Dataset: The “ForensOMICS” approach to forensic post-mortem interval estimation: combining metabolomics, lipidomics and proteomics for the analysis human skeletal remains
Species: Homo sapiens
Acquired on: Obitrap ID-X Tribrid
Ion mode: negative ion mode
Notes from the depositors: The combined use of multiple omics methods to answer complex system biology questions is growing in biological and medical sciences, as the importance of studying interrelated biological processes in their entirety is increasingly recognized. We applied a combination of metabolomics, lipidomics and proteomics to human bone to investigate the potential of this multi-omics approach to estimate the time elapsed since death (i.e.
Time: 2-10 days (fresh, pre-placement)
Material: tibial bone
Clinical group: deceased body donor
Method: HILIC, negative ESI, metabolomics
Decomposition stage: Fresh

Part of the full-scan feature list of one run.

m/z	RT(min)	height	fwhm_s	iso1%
939.774	10.28	1.1e5	13	-
995.770	10.28	9.0e4	13	-
912.754	10.29	4.9e4	6	-
956.759	10.29	4.7e4	16	-
782.685	10.30	1.1e5	5	-
735.543	10.30	4.1e4	27	-
755.460	10.31	1.9e5	69	-
676.622	10.31	4.3e4	6	47
489.285	10.31	4.2e4	85	-
416.282	10.31	9.2e4	58	-
1064.835	10.32	8.6e4	12	-
359.261	10.32	7.0e4	36	-
783.688	10.32	5.8e4	5	-
766.576	10.35	2.0e5	56	-
733.582	10.35	9.5e4	54	-
752.675	10.36	8.0e4	6	51
1065.836	10.36	4.4e4	15	-
527.288	10.40	5.1e4	11	-
976.745	10.41	2.4e5	13	-
912.603	10.41	1.9e5	52	-
652.623	10.41	1.5e5	6	49
726.659	10.41	1.4e5	6	47
756.462	10.41	1.3e5	69	-
759.613	10.41	7.2e4	14	-
756.670	10.42	1.5e5	5	46
834.654	10.42	1.3e5	47	-
939.627	10.42	7.9e4	37	47
911.750	10.42	7.4e4	13	-
693.621	10.42	4.4e4	8	-
823.540	10.43	8.6e4	55	79
1048.843	10.43	4.4e4	13	-
1028.742	10.43	4.3e4	11	-
757.461	10.44	7.4e4	49	-
767.576	10.44	5.6e4	42	-
860.698	10.44	4.0e4	4	-
833.652	10.45	2.1e5	52	-
975.745	10.45	2.0e5	14	-
791.605	10.45	1.9e5	60	63
937.626	10.45	1.6e5	41	79
733.644	10.45	1.5e5	5	60
866.590	10.45	1.5e5	90	43
1059.825	10.45	1.4e5	19	-
913.604	10.45	1.2e5	22	58
788.641	10.45	8.8e4	4	57
760.612	10.45	8.5e4	6	78
692.617	10.45	8.5e4	5	-
980.675	10.45	8.3e4	31	73
1044.700	10.45	7.7e4	21	-
942.808	10.45	7.4e4	4	60
1061.827	10.45	7.2e4	22	-
1119.882	10.45	6.1e4	21	74
747.597	10.45	5.5e4	16	-
724.644	10.45	4.6e4	5	-
998.686	10.45	4.5e4	44	-
1104.875	10.45	3.9e4	15	-
865.587	10.46	1.6e5	90	-
798.508	10.46	6.2e4	65	-
694.399	10.46	5.2e4	4	-
730.551	10.46	4.9e4	4	40
832.655	10.46	4.8e4	4	-
848.670	10.46	4.8e4	19	-
694.850	10.46	4.8e4	4	-
1191.922	10.46	4.6e4	20	97
778.592	10.46	4.4e4	9	-
1149.875	10.46	4.2e4	13	-
824.591	10.47	1.2e5	5	73
830.607	10.47	4.2e4	6	-
986.770	10.47	2.1e5	20	-
689.487	10.47	1.0e5	4	-
699.836	10.47	1.0e5	4	42
995.807	10.47	6.6e4	11	86
1047.839	10.47	5.9e4	16	-
868.591	10.47	4.6e4	7	-
1015.812	10.47	4.3e4	20	66
895.579	10.48	7.1e4	52	67
1027.738	10.49	4.6e4	4	-
677.549	10.51	4.4e4	5	69
692.654	10.53	7.4e4	4	39
943.757	10.54	1.9e5	11	69
917.742	10.54	1.1e5	12	71
793.608	10.54	5.8e4	46	-
922.744	10.54	5.1e4	9	-
666.638	10.55	5.2e4	5	49
766.690	10.60	1.2e5	5	40
698.620	10.61	1.1e5	4	-
700.619	10.61	5.0e4	4	-
686.619	10.64	6.9e4	3	43
973.767	10.65	9.0e4	11	65
530.368	10.65	5.6e4	64	-
740.674	10.66	1.3e5	5	58
899.707	10.66	9.7e4	13	64
770.685	10.66	8.5e4	4	53
883.598	10.66	4.4e4	11	-
831.653	10.67	4.1e4	6	-
938.761	10.69	1.7e5	13	-
838.615	10.69	1.2e5	76	40
738.659	10.69	8.5e4	4	43
699.624	10.69	4.7e4	5	-
901.708	10.69	4.5e4	12	50
692.653	10.69	4.1e4	6	47
982.796	10.69	4.0e4	10	36
406.269	10.75	2.2e5	36	-
797.506	10.75	1.0e5	82	-
881.662	10.75	8.9e4	31	-
446.261	10.75	4.9e4	84	-
978.758	10.78	1.6e5	18	-
965.791	10.78	7.5e4	18	59
977.756	10.85	1.2e5	14	-
781.569	10.86	5.5e4	36	-
710.664	10.88	4.9e4	6	43
949.767	10.89	8.1e4	11	59
784.701	10.90	1.0e5	5	62
831.561	10.91	1.8e5	79	69
755.544	10.91	1.4e5	51	-
754.690	10.91	6.9e4	6	58
877.553	10.91	6.6e4	52	-
774.672	10.91	5.0e4	5	39
680.654	10.92	1.0e5	6	52
945.772	10.92	5.4e4	13	59
754.547	10.97	1.5e5	52	-
712.635	10.97	1.0e5	5	45
878.554	10.97	5.1e4	36	57
424.909	11.02	7.8e4	113	-
794.721	11.08	9.1e4	5	43
938.769	11.09	7.8e4	12	32
954.757	11.10	1.4e5	11	-
820.737	11.10	8.1e4	5	61
756.545	11.10	6.6e4	54	42
927.737	11.10	6.0e4	12	56
989.793	11.11	1.5e5	39	-
724.680	11.12	6.8e4	5	57
955.755	11.13	9.3e4	14	64
758.677	11.13	4.3e4	5	60
768.705	11.14	1.4e5	5	47
981.773	11.14	4.4e4	13	-
990.799	11.15	8.4e4	25	-
798.716	11.16	5.6e4	5	38
846.752	11.17	9.4e4	8	55
991.804	11.21	4.1e4	22	-
648.368	11.28	6.9e4	35	-
845.634	11.28	5.0e4	23	-
894.649	11.28	4.5e4	14	-
798.592	11.29	1.5e5	22	35
822.610	11.29	1.1e5	22	-
919.597	11.29	9.9e4	14	76
483.326	11.29	7.2e4	26	-
870.631	11.29	6.6e4	22	-
997.683	11.29	5.5e4	14	-
606.322	11.29	4.8e4	30	-
820.736	11.30	4.7e4	5	65
846.752	11.32	5.5e4	6	57
823.616	11.33	7.5e4	22	49
855.558	11.33	4.3e4	27	-
909.677	11.34	9.8e4	15	66
844.631	11.34	7.2e4	41	-
508.347	11.35	7.7e4	17	-
517.298	11.35	5.7e4	68	-
946.649	11.35	4.1e4	11	-
738.695	11.38	4.3e4	4	-
782.721	11.39	7.1e4	5	55
430.926	11.39	4.5e4	68	-
520.908	11.40	7.5e4	64	-
812.732	11.40	4.9e4	4	58
502.857	11.40	4.8e4	88	-
822.752	11.54	1.3e5	5	67
796.737	11.62	9.4e4	5	54
752.711	11.62	5.8e4	5	45
644.848	11.65	1.2e5	60	-
504.862	11.65	1.1e5	60	-
570.844	11.66	7.5e4	69	-
498.845	11.66	7.0e4	60	-
588.895	11.68	4.8e4	60	-
650.865	11.69	8.4e4	54	-
650.366	11.70	4.3e4	15	-
430.858	11.71	6.6e4	61	-
718.853	11.72	5.2e4	21	-
572.849	11.73	8.6e4	57	-
911.677	11.74	8.5e4	14	-
492.897	11.74	7.0e4	68	22
510.879	11.74	6.0e4	24	-
560.347	11.74	5.5e4	65	-
370.242	11.74	5.0e4	18	-
919.597	11.74	5.0e4	14	-
628.871	11.74	4.1e4	24	-
409.289	11.74	4.1e4	13	-
869.630	11.75	1.4e5	18	-
825.584	11.75	1.1e5	15	-
910.680	11.75	8.2e4	14	-
997.683	11.75	4.7e4	17	-
708.823	11.75	4.4e4	16	-
582.878	11.76	1.6e5	61	-
439.281	11.76	7.4e4	12	33
978.760	11.76	5.5e4	12	-
780.823	11.76	5.0e4	20	-
640.836	11.77	7.0e4	22	-
411.268	11.77	5.2e4	21	-
481.329	11.78	2.0e5	16	34
826.586	11.78	6.6e4	15	-
848.767	11.78	5.3e4	6	52
559.344	11.79	1.3e5	82	-
